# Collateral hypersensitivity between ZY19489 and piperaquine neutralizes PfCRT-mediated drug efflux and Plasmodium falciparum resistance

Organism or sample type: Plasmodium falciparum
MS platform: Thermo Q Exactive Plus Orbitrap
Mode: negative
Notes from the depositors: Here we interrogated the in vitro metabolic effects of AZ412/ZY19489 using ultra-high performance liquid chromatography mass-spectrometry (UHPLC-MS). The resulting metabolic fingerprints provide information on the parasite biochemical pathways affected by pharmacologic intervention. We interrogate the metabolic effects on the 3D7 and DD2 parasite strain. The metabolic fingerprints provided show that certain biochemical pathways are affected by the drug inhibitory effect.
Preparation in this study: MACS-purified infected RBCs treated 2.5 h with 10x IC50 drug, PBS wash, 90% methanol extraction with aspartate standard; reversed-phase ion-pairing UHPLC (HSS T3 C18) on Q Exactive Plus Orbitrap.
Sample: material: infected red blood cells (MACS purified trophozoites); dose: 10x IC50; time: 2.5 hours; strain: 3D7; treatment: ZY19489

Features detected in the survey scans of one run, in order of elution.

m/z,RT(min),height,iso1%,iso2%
151.061,0.15,9.4e4,-,-
239.129,0.26,8.5e4,-,-
239.129,0.32,9.8e4,-,-
239.129,0.37,8.9e4,-,-
157.127,0.42,6.0e4,-,-
239.129,0.44,9.1e4,-,-
239.129,0.52,9.3e4,-,-
239.129,0.72,9.8e4,-,-
239.129,0.76,9.8e4,-,-
225.114,0.83,6.6e4,-,-
201.026,0.85,3.4e5,7,18
187.010,0.85,9.8e4,-,-
309.212,0.86,6.3e4,-,-
141.014,0.90,9.6e4,-,-
283.029,0.90,8.0e4,-,-
239.127,0.90,5.9e4,25,-
127.002,0.94,5.4e5,-,-
209.005,0.95,4.1e5,-,-
141.034,0.95,7.7e4,-,-
140.999,0.97,7.5e4,-,-
248.187,1.00,1.2e5,-,-
306.982,1.05,1.0e5,-,-
388.985,1.07,1.1e5,-,-
141.034,1.08,8.5e4,-,-
140.972,1.08,6.4e4,-,-
141.020,1.09,2.1e5,-,-
141.015,1.10,2.4e5,-,-
157.994,1.10,5.9e4,-,-
141.029,1.11,6.9e4,-,-
141.035,1.12,1.0e5,-,-
225.114,1.12,6.7e4,-,-
141.028,1.13,8.0e4,-,-
291.008,1.14,4.7e5,9,-
455.015,1.14,1.9e5,-,-
158.989,1.15,9.8e4,-,-
701.025,1.15,7.8e4,-,-
415.058,1.15,7.4e4,-,-
145.098,1.15,6.7e4,-,-
649.011,1.16,4.9e5,18,6
715.040,1.16,4.3e5,20,-
797.044,1.16,2.3e5,22,-
500.978,1.16,1.7e5,-,-
127.997,1.16,1.6e5,-,-
537.018,1.16,1.5e5,-,-
746.988,1.16,1.3e5,18,-
336.972,1.16,1.2e5,-,-
619.021,1.16,1.0e5,-,-
210.000,1.16,7.8e4,-,-
716.999,1.16,6.4e4,-,-
292.003,1.16,5.9e4,-,-
238.994,1.17,5.4e5,-,-
308.209,1.17,3.8e5,-,-
169.049,1.17,3.8e5,-,-
373.011,1.17,3.6e5,11,-
731.014,1.17,3.2e5,23,8
582.981,1.17,1.7e5,18,17
418.975,1.17,1.6e5,-,-
664.985,1.17,1.5e5,22,14
251.052,1.17,1.3e5,-,-
552.992,1.17,9.6e4,-,-
470.988,1.17,8.6e4,-,-
634.995,1.17,7.2e4,-,-
333.055,1.18,1.1e5,-,-
337.111,1.18,8.5e4,-,-
250.166,1.19,5.4e5,16,-
184.059,1.19,1.2e5,-,-
236.066,1.19,7.8e4,-,-
180.088,1.19,7.2e4,-,-
225.114,1.19,6.7e4,-,-
173.105,1.20,3.2e5,6,-
255.108,1.20,1.6e5,-,-
154.062,1.20,1.5e5,-,-
299.007,1.24,1.1e5,-,-
142.975,1.25,6.0e4,-,-
217.003,1.26,3.4e5,7,-
186.039,1.28,1.4e5,-,-
156.028,1.28,1.0e5,-,-
227.065,1.29,2.3e5,-,-
213.050,1.29,2.1e5,-,-
104.036,1.29,1.8e5,-,-
239.129,1.30,1.0e5,-,-
391.128,1.30,8.7e4,-,-
305.080,1.30,8.6e4,-,-
319.095,1.31,6.1e5,11,5
405.143,1.31,1.5e5,-,-
335.069,1.31,6.6e4,-,-
497.173,1.32,5.4e5,18,8
369.146,1.32,2.0e5,12,-
333.080,1.32,1.1e5,-,-
513.147,1.32,6.4e4,-,-
735.273,1.33,1.0e5,29,-
238.092,1.34,2.7e5,-,-
713.291,1.35,3.1e5,25,8
113.025,1.35,2.3e5,-,-
238.089,1.36,2.3e5,-,-
118.051,1.36,2.0e5,-,-
130.051,1.36,1.8e5,-,-
88.040,1.36,7.8e4,-,-
327.142,1.38,8.6e4,-,-
237.055,1.38,8.0e4,-,-
325.126,1.39,1.9e5,15,-
658.258,1.39,1.3e5,31,-
131.035,1.39,1.2e5,-,-
89.024,1.40,4.8e5,4,-
113.025,1.40,3.3e5,8,-
143.035,1.40,2.8e5,9,-
119.035,1.40,2.4e5,-,-
225.062,1.40,2.4e5,-,-
226.057,1.40,7.6e4,-,-
149.046,1.40,7.1e4,-,-
225.114,1.40,7.1e4,-,-
241.093,1.41,5.5e5,10,-
161.046,1.41,4.4e5,8,-
101.025,1.41,2.2e5,-,-
227.078,1.41,1.4e5,-,-
359.120,1.41,1.2e5,-,-
371.137,1.43,3.2e5,15,-
378.111,1.43,1.6e5,-,-
369.122,1.43,1.2e5,-,-
370.141,1.43,9.5e4,-,-
244.068,1.43,9.0e4,-,-
422.144,1.43,7.1e4,-,-
215.033,1.45,6.2e4,-,-
217.049,1.46,7.4e4,-,-
294.120,1.47,9.2e4,-,-
151.061,1.48,1.7e5,-,-
219.144,1.49,7.5e4,-,-
163.061,1.51,6.0e5,7,-
420.159,1.51,2.8e5,11,-
401.161,1.51,1.2e5,-,-
373.166,1.51,6.2e4,-,-
223.083,1.52,5.1e5,10,-
209.067,1.52,9.9e4,-,-
320.076,1.53,1.0e5,-,-
100.934,1.53,6.0e4,-,-
156.991,1.54,9.2e4,-,-
225.098,1.55,9.4e4,-,-
127.002,1.55,8.6e4,-,-
165.077,1.56,6.3e4,-,-
324.084,1.57,8.8e4,-,-
142.020,1.58,7.3e4,-,-
168.043,1.59,5.7e5,4,-
425.147,1.59,7.6e4,-,-
228.065,1.60,4.0e5,8,-
323.079,1.62,2.1e5,-,-
243.084,1.62,1.9e5,-,-
222.015,1.62,9.7e4,-,-
239.129,1.63,1.1e5,-,-
239.129,1.67,1.1e5,-,-
225.114,1.88,7.3e4,-,-
219.144,1.89,7.8e4,-,-
202.988,2.01,1.5e5,-,-
141.056,2.03,2.4e5,-,-
415.184,2.05,6.0e4,-,-
239.129,2.07,1.2e5,-,-
225.114,2.07,8.0e4,-,-
149.047,2.08,9.8e4,-,-
148.044,2.14,5.4e5,-,-
239.129,2.19,1.2e5,-,-
239.129,2.29,1.1e5,-,-
217.003,2.39,4.9e5,-,-
219.144,2.42,7.2e4,-,-
387.118,2.48,7.9e4,-,-
212.091,2.66,1.3e5,10,-
239.129,2.66,1.2e5,-,-
300.128,2.68,6.8e4,-,-
239.129,2.72,1.1e5,-,-
239.129,2.78,1.1e5,-,-
198.075,2.90,7.0e4,-,-
239.129,2.92,1.1e5,-,-
226.076,2.92,1.0e5,-,-
239.129,3.09,1.1e5,-,-
135.032,3.15,6.0e5,-,-
239.129,3.22,1.3e5,-,-
239.033,3.43,7.2e4,-,-
239.129,3.44,1.3e5,-,-
219.144,3.49,6.1e4,-,-
228.049,3.53,1.6e5,-,-
244.014,3.53,9.8e4,-,-
146.059,3.56,7.6e4,-,-
146.064,3.56,6.7e4,-,-
245.972,3.58,1.5e5,-,-
331.047,3.60,1.4e5,-,-
102.056,3.61,2.4e5,-,-
293.100,3.61,2.4e5,-,-
128.036,3.62,3.6e5,-,-
146.033,3.62,9.5e4,-,-
183.971,3.62,6.7e4,-,-
168.028,3.68,8.1e4,-,-
239.129,3.80,1.1e5,-,-
229.083,3.88,2.0e5,11,-
219.144,4.00,7.0e4,-,-
239.129,4.12,1.3e5,-,-
137.041,4.21,5.0e5,-,-
287.050,4.22,6.8e4,-,-
214.034,4.25,1.0e5,-,-
239.129,4.29,1.2e5,-,-
239.129,4.36,1.1e5,-,-
225.114,4.70,7.3e4,-,-
225.114,4.86,6.9e4,-,-
225.114,4.92,7.1e4,-,-
225.114,5.06,7.5e4,18,-
239.129,5.07,1.5e5,-,-
225.114,5.37,7.1e4,-,-
241.012,5.43,6.6e4,-,-
225.114,5.47,8.2e4,-,-
157.107,5.57,6.7e4,-,-
300.128,5.58,5.9e4,-,-
225.114,5.75,7.5e4,-,-
219.144,5.79,6.7e4,-,-
225.114,5.93,7.5e4,-,-
225.114,5.98,7.3e4,-,-
225.114,6.19,6.0e4,-,-
225.114,6.38,6.0e4,-,-
260.060,6.58,7.7e4,-,-
246.075,6.59,1.0e5,12,-
547.122,6.63,9.3e4,-,-
225.114,6.66,5.9e4,-,-
425.082,6.72,3.3e5,12,9
267.074,6.72,8.5e4,-,-
179.056,6.74,6.3e4,-,-
135.030,6.80,1.1e5,-,-
225.114,6.86,6.1e4,-,-
232.976,6.89,9.0e4,-,-
158.939,6.89,8.4e4,-,-
149.047,6.97,7.3e4,-,-
225.114,6.98,5.9e4,17,-
247.094,7.08,4.6e5,11,-
206.086,7.11,8.3e4,-,-
245.044,7.12,1.3e5,-,-
223.020,7.12,6.6e4,-,-
225.114,7.12,6.2e4,-,-
202.988,7.13,1.9e5,-,-
383.115,7.13,1.5e5,15,-
234.976,7.13,8.4e4,-,-
127.002,7.14,1.1e5,-,-
104.021,7.14,5.9e4,-,-
155.002,7.15,5.8e5,3,4
249.979,7.15,1.8e5,-,-
105.017,7.15,1.2e5,-,-
299.007,7.15,6.5e4,-,-
291.989,7.18,1.1e5,-,-
204.943,7.19,7.2e4,-,-
164.957,7.23,9.3e4,-,-
211.002,7.24,1.7e5,-,-
178.973,7.25,4.9e5,-,-
196.895,7.25,2.6e5,-,-
292.915,7.25,1.1e5,-,-
281.125,7.25,8.2e4,-,-
269.924,7.27,7.6e4,-,-
139.980,7.28,2.2e5,-,-
89.024,7.29,3.6e5,-,-
194.941,7.29,1.3e5,-,-
292.916,7.29,1.1e5,-,-
194.901,7.29,6.3e4,-,-
176.932,7.30,5.9e4,-,-
159.965,7.31,1.4e5,-,-
194.975,7.31,1.1e5,-,-
300.910,7.31,6.4e4,-,-
220.943,7.31,1.4e5,-,-
397.891,7.31,7.9e4,-,-
496.864,7.32,4.5e5,-,-
398.887,7.32,3.0e5,-,-
139.980,7.32,2.5e5,-,-
158.926,7.32,1.3e5,-,-
490.883,7.32,6.7e4,-,-
684.833,7.33,2.2e5,-,-
195.951,7.33,1.3e5,-,-
495.868,7.33,1.1e5,-,-
187.002,7.33,6.3e4,-,-
114.934,7.33,6.1e4,-,-
122.966,7.36,1.2e5,-,-
706.815,7.36,6.8e4,-,-
195.020,7.36,6.2e4,-,-
194.950,7.37,2.3e5,-,-
392.906,7.37,1.9e5,-,-
608.837,7.37,1.7e5,-,-
292.933,7.37,1.4e5,-,-
292.931,7.37,1.2e5,-,-
194.919,7.37,1.2e5,-,-
594.841,7.37,6.9e4,-,-
194.962,7.37,6.9e4,-,-
176.939,7.37,6.0e4,-,-
292.935,7.37,5.9e4,-,-
194.951,7.38,2.7e5,-,-
139.980,7.38,2.7e5,-,-
156.991,7.38,1.7e5,-,-
197.895,7.38,1.7e5,13,-
117.929,7.38,1.5e5,-,-
194.901,7.38,9.7e4,-,-
149.047,7.38,9.6e4,-,-
132.947,7.38,9.5e4,-,-
757.922,7.38,7.2e4,-,-
257.080,7.38,7.0e4,-,-
194.954,7.38,6.1e4,-,-
412.883,7.39,5.3e5,-,-
130.944,7.39,4.4e5,-,-
100.934,7.39,3.8e5,-,-
510.860,7.39,2.9e5,-,-
159.939,7.39,1.9e5,-,-
194.943,7.39,1.8e5,-,-
115.921,7.39,1.3e5,-,-
193.036,7.39,1.1e5,-,-
624.802,7.39,1.1e5,-,-
121.031,7.39,8.5e4,-,-
132.924,7.39,7.3e4,-,-
531.127,7.39,6.9e4,-,-
569.083,7.39,6.4e4,-,-
318.920,7.39,6.0e4,-,-
174.947,7.40,5.8e5,-,-
526.825,7.40,8.9e4,-,-
161.936,7.40,8.7e4,-,-
131.945,7.40,6.3e4,-,-
314.906,7.42,4.2e5,-,-
96.972,7.42,1.6e5,-,-
428.848,7.42,8.1e4,-,-
330.871,7.46,9.2e4,-,-
231.135,7.47,9.8e4,-,-
254.959,7.48,2.0e5,-,-
172.098,7.50,3.4e5,8,-
232.119,7.50,2.0e5,10,-
178.973,7.52,5.5e5,3,-
216.929,7.52,4.7e5,-,-
454.977,7.52,2.3e5,-,-
204.124,7.52,1.2e5,-,-
378.982,7.52,7.3e4,-,-
198.918,7.52,6.2e4,-,-
155.002,7.54,4.4e5,-,-
217.003,7.55,5.9e5,-,-
304.231,7.56,1.3e5,15,-
202.988,7.57,8.4e4,-,-
164.957,7.58,9.8e4,-,-
429.059,7.59,2.2e5,11,-
150.056,7.59,1.1e5,-,-
182.989,7.59,1.0e5,-,-
172.135,7.59,7.4e4,-,-
304.116,7.59,7.3e4,-,-
153.016,7.61,5.8e5,-,-
152.019,7.61,4.5e5,-,-
289.214,7.61,2.1e5,12,-
151.023,7.61,1.4e5,-,-
310.203,7.61,1.3e5,16,-
155.012,7.62,2.1e5,-,-
109.009,7.62,1.4e5,-,-
151.020,7.62,1.4e5,-,-
154.015,7.62,1.3e5,-,-
150.024,7.62,1.0e5,-,-
158.082,7.62,1.0e5,-,-
107.013,7.62,7.8e4,-,-
174.957,7.62,6.5e4,-,-
108.012,7.62,6.4e4,-,-
129.015,7.62,6.0e4,-,-
175.042,7.63,2.0e5,-,-
345.277,7.63,1.0e5,25,-
135.027,7.63,9.0e4,-,-
196.026,7.63,7.8e4,-,-
173.027,7.63,7.5e4,-,-
176.037,7.65,2.0e5,-,-
121.012,7.65,6.9e4,-,-
197.023,7.65,6.9e4,-,-
175.098,7.65,6.6e4,-,-
101.005,7.66,8.4e4,-,-
127.002,7.67,2.0e5,-,-
105.017,7.67,1.1e5,-,-
223.020,7.67,9.4e4,-,-
272.089,7.68,1.2e5,-,-
159.011,7.68,6.7e4,-,-
149.047,7.69,1.3e5,-,-
239.129,7.69,1.1e5,-,-
134.048,7.70,3.4e5,-,-
177.041,7.71,1.9e5,-,-
116.973,7.71,1.0e5,-,-
105.020,7.71,9.7e4,-,-
140.994,7.71,6.9e4,-,-
154.929,7.73,2.1e5,-,-
216.093,7.73,7.0e4,-,-
156.926,7.73,6.0e4,-,-
387.011,7.74,1.2e5,-,-
346.992,7.74,7.1e4,-,-
136.892,7.75,2.7e5,-,-
135.895,7.75,1.0e5,-,-
229.012,7.76,2.0e5,-,-
201.802,7.76,1.1e5,-,-
234.803,7.76,1.1e5,-,-
231.803,7.76,7.9e4,-,-
230.801,7.76,6.9e4,-,-
132.947,7.77,4.4e5,-,-
134.944,7.77,1.7e5,-,-
236.800,7.77,1.0e5,-,-
228.804,7.77,6.8e4,-,-
232.802,7.77,6.6e4,-,-
233.800,7.78,6.7e4,-,-
283.265,7.83,3.9e5,20,-
420.228,7.83,7.4e4,18,47
204.092,7.84,2.4e5,-,-
144.035,7.84,1.4e5,-,-
146.033,7.84,1.0e5,-,-
253.102,7.84,9.3e4,-,-
260.155,7.85,1.3e5,15,-
255.099,7.85,9.2e4,-,-
